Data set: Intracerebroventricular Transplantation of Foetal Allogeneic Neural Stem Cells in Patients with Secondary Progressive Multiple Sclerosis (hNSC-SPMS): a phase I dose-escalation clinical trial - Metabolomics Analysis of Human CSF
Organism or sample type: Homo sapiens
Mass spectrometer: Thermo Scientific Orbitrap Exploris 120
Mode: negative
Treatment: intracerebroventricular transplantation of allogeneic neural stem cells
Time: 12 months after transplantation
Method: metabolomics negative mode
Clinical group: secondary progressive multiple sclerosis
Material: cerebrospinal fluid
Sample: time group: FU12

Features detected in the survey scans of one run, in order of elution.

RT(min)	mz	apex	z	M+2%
2.46	731.067	1.0e6	1	39
2.46	575.088	6.5e5	-	-
2.46	409.254	4.4e5	-	-
2.46	417.286	3.3e5	-	-
2.46	506.052	2.3e5	-	-
2.46	821.116	2.0e5	-	-
2.46	955.120	1.4e5	-	-
2.46	201.957	1.1e5	-	-
2.46	168.989	9.6e4	-	-
2.47	529.466	1.0e6	1	-
2.47	858.094	3.2e5	1	-
2.47	633.058	2.4e5	-	-
2.47	349.055	2.3e5	-	-
2.47	281.174	2.1e5	-	-
2.47	586.057	1.9e5	-	-
2.47	520.393	1.7e5	-	-
2.47	462.116	9.2e4	-	-
2.47	946.182	6.8e4	-	-
2.47	299.259	5.8e5	1	-
2.47	536.381	2.5e5	-	-
2.47	147.959	1.7e5	-	-
2.47	434.012	1.5e5	-	-
2.47	449.098	9.9e4	-	-
2.47	147.947	9.5e4	-	-
2.48	342.178	1.4e5	-	-
2.48	256.236	1.1e5	-	-
2.48	171.139	9.7e4	-	-
2.48	179.056	9.0e4	-	-
2.48	427.067	8.8e5	1	-
2.48	248.080	3.8e5	-	-
2.48	785.053	3.0e5	1	91
2.48	307.194	2.2e5	-	-
2.48	430.103	2.0e5	-	-
2.48	306.197	1.9e5	-	-
2.48	776.202	1.8e5	1	-
2.48	392.317	1.4e5	-	-
2.48	446.242	1.1e5	-	-
2.48	367.222	8.5e4	-	-
2.49	351.203	6.5e5	1	-
2.49	450.093	5.8e5	1	-
2.49	316.057	4.4e5	-	-
2.49	317.055	4.1e5	-	-
2.49	659.027	4.0e5	1	-
2.49	375.025	3.0e5	-	-
2.49	775.201	2.1e5	-	-
2.49	426.187	1.1e5	-	-
2.49	281.249	9.9e4	-	-
2.49	171.103	8.8e4	-	-
2.49	341.196	7.9e4	-	-
2.49	357.068	2.3e5	-	-
2.49	312.172	1.9e5	-	-
2.49	405.304	1.3e5	-	-
2.49	593.122	1.3e5	-	-
2.49	351.052	1.3e5	-	-
2.49	284.268	1.2e5	-	-
2.49	331.213	1.1e5	-	-
2.49	945.183	1.0e5	-	-
2.49	474.388	9.3e4	-	-
2.49	372.065	7.7e4	-	-
2.49	266.151	7.3e4	-	-
2.49	379.244	7.0e4	-	-
2.49	902.522	6.9e4	-	-
2.50	463.113	2.5e5	-	-
2.50	303.181	2.2e5	-	-
2.50	845.611	1.5e5	1	-
2.50	467.123	1.2e5	-	-
2.50	471.263	8.5e4	-	-
2.50	159.066	7.3e4	-	-
2.50	157.087	7.1e4	-	-
2.50	221.801	6.8e4	-	-
2.50	271.228	3.7e5	-	-
2.50	269.212	2.7e5	-	-
2.50	579.125	2.4e5	1	-
2.50	525.201	1.9e5	-	-
2.50	83.025	1.7e5	-	-
2.50	446.085	1.6e5	-	-
2.50	329.288	1.6e5	-	-
2.50	649.052	1.2e5	-	-
2.50	403.325	1.1e5	-	-
2.50	71.014	9.7e4	-	-
2.50	115.040	8.9e4	-	-
2.50	373.063	7.7e4	-	-
2.50	227.015	7.2e4	-	-
2.50	118.970	7.1e4	-	-
2.50	269.249	7.1e4	-	-
2.50	368.266	2.7e5	-	-
2.50	613.076	1.5e5	-	-
2.50	248.582	1.5e5	-	-
2.50	672.149	1.4e5	1	-
2.50	361.278	8.4e4	-	-
2.50	594.123	6.7e4	-	-
2.51	487.034	3.1e5	-	-
2.51	289.166	2.3e5	-	-
2.51	512.057	1.1e5	-	-
2.51	537.384	8.1e4	-	-
2.51	651.051	7.1e4	-	-
2.51	493.070	9.3e5	1	18
2.51	559.039	5.8e5	1	66
2.51	68.996	3.7e5	-	-
2.51	510.060	3.6e5	-	-
2.51	586.058	2.1e5	-	-
2.51	340.203	1.2e5	-	-
2.51	372.294	1.0e5	-	-
2.51	348.203	8.9e4	-	-
2.51	277.033	8.6e4	-	-
2.51	373.100	7.2e4	-	-
2.52	645.130	8.8e5	1	56
2.52	357.014	7.3e5	1	17
2.52	259.119	3.5e5	-	-
2.52	277.130	3.4e5	-	-
2.52	669.121	2.4e5	-	-
2.52	341.270	2.2e5	-	-
2.52	723.108	2.0e5	1	61
2.52	670.121	1.7e5	1	-
2.52	705.097	1.6e5	1	71
2.52	180.034	1.5e5	-	-
2.52	129.056	1.1e5	-	-
2.52	614.076	1.1e5	-	-
2.52	119.933	9.8e4	-	-
2.52	155.874	8.4e4	-	-
2.52	673.079	7.5e4	-	-
2.52	485.271	6.8e4	-	-
2.52	263.202	8.0e5	-	-
2.52	555.482	8.0e5	1	-
2.52	343.171	4.9e5	-	-
2.52	226.007	2.9e5	-	-
2.52	275.150	2.6e5	-	-
2.52	385.146	2.6e5	-	-
2.52	531.391	2.2e5	-	-
2.52	377.290	2.2e5	1	-
2.52	417.322	1.7e5	-	-
2.52	451.058	1.7e5	-	-
2.52	535.413	1.4e5	-	-
2.52	699.578	9.9e4	-	-
2.52	481.302	7.4e4	-	-
2.52	241.072	6.8e4	-	-
2.53	341.174	1.3e6	-	-
2.53	597.081	4.7e5	1	35
2.53	633.058	3.1e5	1	77
2.53	573.091	3.0e5	1	54
2.53	393.296	1.1e5	-	-
2.53	809.043	9.3e4	-	-
2.53	113.989	9.0e4	-	-
2.53	342.173	8.9e4	-	-
2.53	401.141	7.3e4	-	-
2.53	449.294	2.3e5	-	-
2.53	88.004	1.5e5	-	-
2.53	933.130	1.2e5	-	-
2.53	121.030	1.0e5	-	-
2.53	527.253	8.7e4	-	-
2.53	876.507	8.6e4	-	-
2.53	944.186	8.0e4	-	-
2.53	221.067	6.8e4	-	-
2.54	417.341	6.5e5	1	-
2.54	366.223	4.7e5	-	-
2.54	135.895	1.6e5	-	-
2.54	275.036	1.4e5	-	-
2.54	94.981	1.4e5	-	-
2.54	677.550	7.1e4	-	-
2.54	347.244	1.3e6	1	-
2.54	376.297	1.2e6	1	-
2.54	392.309	3.2e5	-	-
2.54	261.134	2.0e5	-	-
2.54	535.403	1.1e5	-	-
2.54	702.597	1.1e5	-	-
2.54	227.202	1.0e5	-	-
2.54	142.020	8.3e4	-	-
2.55	575.070	1.2e6	1	52
2.55	567.088	1.1e6	1	-
2.55	557.060	9.9e5	1	58
2.55	659.081	7.5e5	1	36
2.55	662.056	5.5e5	1	-
2.55	602.089	4.5e5	1	-
2.55	761.328	2.7e5	-	-
2.55	716.996	2.4e5	-	-
2.55	645.066	2.4e5	-	-
2.55	509.010	1.9e5	-	-
2.55	157.123	1.4e5	-	-
2.55	657.030	1.2e5	-	-
2.55	596.103	1.0e5	-	-
2.55	261.985	9.2e4	-	-
2.55	309.174	8.4e4	-	-
2.55	614.358	7.9e4	-	-
2.55	377.021	7.1e4	-	-
2.55	213.186	9.6e5	1	-
2.55	315.058	4.7e5	-	-
2.55	543.482	2.8e5	-	-
2.55	575.175	2.5e5	-	-
2.55	160.038	1.0e5	-	-
2.55	309.084	8.2e4	-	-
2.55	659.027	3.1e5	1	45
2.55	101.024	1.8e5	-	-
2.55	217.854	1.1e5	-	-
2.55	163.040	9.7e4	-	-
2.55	84.951	8.1e4	-	-
2.56	649.089	8.2e5	-	-
2.56	510.060	7.4e5	1	18
2.56	487.034	5.7e5	-	-
2.56	651.086	5.4e5	1	26
2.56	525.059	4.3e5	1	-
2.56	676.108	2.1e5	1	-
2.56	157.087	7.8e4	-	-
2.56	65.015	5.7e5	-	-
2.56	226.007	3.2e5	-	-
2.56	785.054	2.6e5	-	-
2.56	227.005	2.3e5	-	-
2.56	787.051	1.6e5	-	-
2.56	279.164	8.6e4	-	-
2.57	671.045	6.4e5	-	-
2.57	525.076	2.4e5	-	-
2.57	167.044	2.1e5	-	-
2.57	391.019	1.4e6	1	-
2.57	553.109	1.1e6	1	-
2.57	593.079	9.8e5	1	-
2.57	897.186	3.4e5	-	-
2.57	451.041	3.0e5	-	-
2.57	377.004	2.8e5	-	-
2.57	673.043	2.7e5	-	-
2.57	138.860	1.5e5	-	-
2.58	725.087	1.0e6	1	83
2.58	118.933	8.5e5	-	-
2.58	227.022	6.9e5	-	-
2.58	321.063	6.4e5	-	-
2.58	300.026	6.0e5	-	-
2.58	672.100	4.9e5	-	-
2.58	299.099	3.9e5	-	-
2.58	701.594	3.7e5	-	-
2.58	932.131	3.3e5	-	-
2.58	301.023	3.2e5	-	-
2.58	285.065	1.1e6	-	-
2.58	150.009	8.9e5	-	-
2.58	91.021	7.9e5	-	-
2.58	803.106	7.1e5	-	-
2.58	226.062	5.7e5	-	-
2.58	211.046	5.7e5	-	-
2.58	359.048	5.6e5	-	-
2.58	74.990	4.3e5	-	-
2.58	74.991	4.2e5	-	-
2.58	166.994	3.1e5	-	-
2.58	897.153	3.0e5	-	-
2.58	433.066	3.0e5	-	-
2.58	103.040	3.0e5	-	-
2.59	126.905	7.0e5	-	-
2.59	99.926	4.6e5	-	-
2.59	792.576	4.1e5	-	-
2.59	593.373	3.4e5	-	-
2.59	587.339	3.0e5	-	-
2.59	224.804	2.1e5	-	-
2.59	135.971	2.1e5	-	-
2.59	103.004	1.9e5	-	-
2.59	595.101	7.7e5	-	-
2.59	895.155	7.4e5	-	-
2.59	748.134	6.6e5	-	-
2.59	931.131	6.6e5	-	-
2.59	930.133	6.1e5	-	-
2.59	533.352	5.2e5	-	-
2.59	896.184	4.9e5	-	-
2.59	519.104	4.5e5	-	-
2.59	929.133	4.2e5	-	-
2.59	297.244	3.5e5	-	-
2.59	617.482	1.5e5	-	-
2.59	213.186	1.3e6	-	-
2.59	445.239	5.5e5	-	-
2.59	441.263	2.8e5	-	-
2.59	275.054	2.7e5	-	-
2.59	669.175	2.4e5	-	-
2.60	367.262	1.1e6	-	-
2.60	589.336	1.5e5	-	-
2.60	367.215	1.4e5	-	-
2.60	160.937	1.3e5	-	-
2.60	306.201	1.3e5	-	-
2.60	248.582	1.2e5	-	-
2.60	403.325	1.1e5	-	-
2.60	136.863	4.5e5	-	-
2.60	896.154	4.1e5	-	-
2.60	933.130	1.6e5	1	-
2.60	349.055	1.5e5	-	-
2.60	293.179	1.1e5	-	-
2.60	958.150	1.0e5	-	-
2.60	729.178	9.0e4	-	-
2.60	571.112	8.6e4	-	-
2.60	955.122	7.8e4	-	-
2.61	449.294	2.2e5	-	-
2.61	377.290	1.6e5	-	-
2.61	953.177	1.3e5	-	-
2.61	720.150	1.3e5	-	-
2.61	256.236	1.3e5	-	-
2.61	557.060	1.2e5	-	-
2.61	786.145	1.2e5	-	-
2.61	711.054	1.1e5	-	-
2.61	898.153	1.0e5	-	-
2.61	710.057	9.3e4	-	-
2.61	673.079	7.5e4	-	-
2.61	893.156	1.2e6	-	-
2.61	376.297	1.1e6	-	-
2.61	789.145	1.1e6	1	49
2.61	513.088	7.7e5	1	48
2.61	861.075	5.6e5	-	-
2.61	537.132	5.3e5	1	-
2.61	387.061	4.1e5	-	-
2.61	805.105	2.9e5	-	-
2.61	425.071	2.6e5	-	-
2.61	655.422	1.9e5	-	-
2.61	785.054	1.8e5	-	-
2.61	147.959	1.3e5	-	-
2.61	787.052	1.1e5	-	-
2.61	722.147	1.1e5	-	-
2.61	357.050	1.0e5	-	-
2.61	768.531	7.2e4	-	-
2.62	804.107	3.3e5	-	-
2.62	576.088	2.2e5	-	-
2.62	659.027	2.1e5	-	-
2.62	577.086	1.6e5	-	-
2.62	601.110	1.6e5	-	-
2.62	426.187	1.0e5	-	-
2.62	113.989	7.7e4	-	-
2.62	372.065	1.3e6	1	-
2.62	647.110	1.1e6	1	62
2.62	573.091	1.0e6	-	-
2.62	373.063	9.6e5	-	-
2.62	389.077	9.2e5	1	13
2.62	465.055	8.4e5	-	-
2.62	357.014	6.0e5	1	-
2.62	391.019	5.0e5	1	19
2.62	167.020	3.3e5	-	-
2.62	315.058	3.2e5	-	-
2.62	553.109	2.9e5	1	43
2.62	674.128	2.9e5	-	-
2.62	600.110	2.4e5	-	-
2.62	277.217	1.9e5	-	-
2.62	377.004	1.8e5	-	-
2.62	582.105	1.2e5	1	-
2.62	672.046	9.9e4	-	-
2.62	306.196	8.7e4	-	-
2.63	616.105	6.0e5	1	25
2.63	862.075	4.4e5	1	-
2.63	99.926	2.0e5	-	-
2.63	142.020	9.5e4	-	-
2.63	876.506	7.6e4	-	-
2.63	820.563	7.3e4	-	-
2.63	894.157	9.8e5	-	-
2.63	449.044	5.0e5	1	37
2.63	467.123	1.9e5	-	-
2.63	671.045	1.3e5	-	-
2.63	418.344	1.3e5	-	-
2.63	509.010	1.1e5	-	-
2.63	731.048	1.1e5	1	-
2.63	318.980	1.0e5	-	-
2.63	809.044	8.5e4	-	-
2.64	649.089	1.4e6	1	62
2.64	725.087	1.4e6	1	79
2.64	595.102	3.5e5	1	42
2.64	676.108	3.2e5	1	50
2.64	752.106	2.4e5	-	-
2.64	466.055	2.0e5	-	-
2.64	535.098	1.3e5	-	-
2.64	681.297	3.2e5	-	-
2.64	613.076	3.0e5	1	27
2.64	671.268	2.9e5	-	-
2.64	753.226	2.6e5	1	-
2.64	649.053	2.5e5	1	68
2.64	698.287	1.4e5	-	-
2.64	147.947	9.8e4	-	-
2.64	575.088	6.9e5	-	-
2.64	807.158	1.8e5	-	-
2.64	537.114	1.6e5	-	-
2.64	171.103	1.6e5	-	-
2.64	411.170	8.5e4	-	-
2.64	119.035	8.1e4	-	-
2.65	574.091	4.9e5	-	-
2.65	236.096	1.9e5	-	-
2.65	424.074	1.2e5	-	-
2.65	359.011	1.1e5	-	-
2.65	126.936	1.1e5	-	-
2.65	135.043	8.7e4	-	-
2.65	178.067	7.4e4	-	-
2.65	71.014	7.3e4	-	-
2.65	285.065	6.9e4	-	-
2.65	647.110	1.3e6	1	71
2.65	298.046	4.5e5	-	-
2.65	299.044	3.8e5	-	-
2.65	569.497	2.5e5	-	-
2.65	819.137	1.1e5	-	-
2.65	112.955	1.0e5	-	-
2.65	168.989	9.9e4	-	-
2.65	387.275	9.7e4	-	-
2.66	674.128	5.6e5	1	31
2.66	315.058	3.3e5	-	-
2.66	657.139	2.7e5	1	-
2.66	611.133	1.1e5	-	-
2.66	160.937	9.6e4	-	-
2.66	537.132	8.3e5	1	18
2.66	65.015	5.2e5	-	-
2.66	368.265	2.3e5	-	-
2.66	417.322	1.8e5	-	-
2.67	725.087	1.1e6	1	74
2.67	157.087	1.1e5	-	-
2.67	730.085	9.9e4	-	-
2.67	127.897	9.8e4	-	-
2.67	351.052	7.1e4	-	-
